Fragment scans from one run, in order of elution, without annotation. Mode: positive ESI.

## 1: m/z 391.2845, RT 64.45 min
149.0978:9 163.2034:9 174.9742:5 177.0499:5 225.2480:4 294.3309:100 299.3235:6 317.2518:6 373.1882:8 375.3813:13

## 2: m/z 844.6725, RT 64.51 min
183.9503:100 547.2664:6 593.3729:12 746.7643:17 755.9646:8 785.7452:10 788.2279:6 817.1073:9 826.7242:10 836.5807:8

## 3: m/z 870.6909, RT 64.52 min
184.0522:100 546.3179:16 572.4325:11 808.0607:11 814.4407:85 839.3990:18 843.5087:73 852.2582:14 852.8584:10 853.7997:17

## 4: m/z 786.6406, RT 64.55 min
183.9981:87 364.3533:25 392.4143:100 395.3768:28 423.4133:13 448.4132:7 474.6512:6 727.7213:10 766.7433:3 768.7001:33

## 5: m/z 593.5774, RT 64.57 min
269.1781:10 335.2993:19 355.4180:10 386.2433:100 387.2226:51 442.3455:18 536.2157:14 537.3671:49 563.3019:11 575.9352:15

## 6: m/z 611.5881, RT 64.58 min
283.2126:57 353.3562:36 355.1414:45 356.2262:87 371.0343:42 483.2522:41 554.4395:40 561.5184:39 593.3521:100 600.0530:41

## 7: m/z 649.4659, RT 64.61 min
387.2911:8 404.4468:8 441.3733:21 442.3509:100 443.3109:71 444.3878:20 592.6038:17 593.4633:42 594.4066:27 631.8474:17

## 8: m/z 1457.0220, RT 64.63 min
617.3071:34 745.0486:56 810.5912:98 817.7241:51 964.4781:46 1022.0045:35 1132.2356:36 1395.8787:32 1434.6670:39 1438.8496:100

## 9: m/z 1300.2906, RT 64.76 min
885.8049:99 913.8230:45 988.0135:42 1004.6292:100 1155.9706:45 1225.5281:60 1240.4878:87 1282.9595:63 1290.9197:99 1294.3387:60

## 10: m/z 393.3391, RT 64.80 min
109.0839:12 121.1344:15 135.1004:15 161.1500:10 175.0842:10 205.2029:12 295.3116:54 301.2421:100 319.2477:98 375.2486:26

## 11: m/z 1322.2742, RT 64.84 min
672.7091:89 673.7189:42 824.7621:29 908.8081:33 961.5502:27 1161.1241:30 1263.8605:40 1265.8466:28 1305.0609:100 1306.2628:61

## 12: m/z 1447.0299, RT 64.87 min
599.6427:57 601.5670:45 845.6282:58 853.6285:67 854.5454:100 871.4423:38 880.5856:49 897.5159:77 900.7030:53 1428.8531:95

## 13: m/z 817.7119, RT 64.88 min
184.0958:100 185.1759:15 378.3525:6 536.1290:5 671.6742:18 693.8904:9 699.9482:15 758.5161:13 761.6742:4 800.3154:12

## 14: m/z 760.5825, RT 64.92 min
184.0363:100 743.7268:2

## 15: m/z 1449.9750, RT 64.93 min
573.5649:3 575.4994:30 601.5454:29 603.5847:4 831.4767:5 847.4651:13 849.4769:89 857.4867:4 875.4814:100 877.5431:13

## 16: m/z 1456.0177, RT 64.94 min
577.4495:35 578.5229:23 851.5022:42 854.6399:23 878.5530:64 1267.1221:39 1370.2120:27 1395.9561:40 1437.6274:100 1438.4133:34

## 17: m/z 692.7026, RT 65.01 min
183.9848:100 309.2638:3 577.6277:3 581.2281:2 674.5936:11 675.5506:9

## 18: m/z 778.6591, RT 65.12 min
184.0239:100 185.0384:27 186.0269:12 392.4027:5 654.6688:12

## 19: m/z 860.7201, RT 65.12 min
184.0100:44 490.7488:30 558.3746:17 614.3618:25 675.7299:42 736.6401:44 817.7939:100 830.1337:54 839.7744:24 842.3162:75

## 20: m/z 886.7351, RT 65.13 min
184.1296:48 359.0978:45 563.4989:51 604.4828:46 606.2498:59 704.2811:91 826.8862:43 827.7029:99 867.7054:52 868.8857:100

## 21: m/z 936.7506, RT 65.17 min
637.4457:100 713.6648:15 753.6752:19 851.6768:18 876.6974:50 877.7949:57 891.0928:23 892.8547:16 918.4995:61 919.3802:19

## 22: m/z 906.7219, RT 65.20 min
184.0399:69 185.0689:17 723.6908:39 765.6810:100 766.6379:11 825.0139:23 846.6647:11 847.7054:35 848.6412:10 888.7942:14

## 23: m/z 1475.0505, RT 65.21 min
599.5167:25 600.6053:23 601.6448:79 602.6328:20 872.7367:16 873.5282:82 874.5480:61 875.4620:100 876.5380:51 899.5745:32

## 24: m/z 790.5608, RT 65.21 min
184.1178:100 484.4510:21 600.9276:35 647.6869:18 692.4192:59 702.3676:28 709.5061:14 731.8367:21 773.0558:17 773.7189:20

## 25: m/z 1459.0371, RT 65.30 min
601.6722:47 798.6027:60 867.6085:82 883.8004:95 897.4786:100 975.8895:47 1424.3951:41 1440.1891:64 1441.2131:84 1442.2303:49

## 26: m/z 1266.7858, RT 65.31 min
585.2176:42 858.7351:36 938.4712:93 1097.9397:35 1206.7838:37 1210.6299:64 1221.4041:38 1223.6111:59 1249.2682:57 1250.2421:100

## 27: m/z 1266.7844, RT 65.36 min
439.4308:54 679.4559:44 771.6959:50 919.4323:50 922.6945:57 1079.7057:45 1179.5145:61 1229.9659:41 1237.2479:49 1248.4473:100

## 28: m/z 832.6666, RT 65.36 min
124.9995:3 184.0730:100 185.0767:14 186.0775:12 691.6494:15

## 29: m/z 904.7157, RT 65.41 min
183.9938:100 521.5692:3 592.4155:5 722.1168:4 763.7068:31 844.6426:3 845.7274:8 861.8354:2 886.5962:4

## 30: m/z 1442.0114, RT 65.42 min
821.8719:41 824.7515:70 860.6317:33 865.5835:100 879.7258:52 1102.7522:52 1383.9067:55 1423.5493:86 1424.8876:36 1425.6632:43

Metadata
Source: Homo sapiens
Mass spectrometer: LTQ Orbitrap Velos
Extract: MPLEx chloroform/methanol, organic phase (lipids)
Treatment: mock infection
Strain: Calu-3
Method: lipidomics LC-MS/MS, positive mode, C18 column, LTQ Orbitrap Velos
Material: cultured lung cells, lipid extract
Time: 7 h
Title: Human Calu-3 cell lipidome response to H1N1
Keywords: omics, lipidomics, H7N9
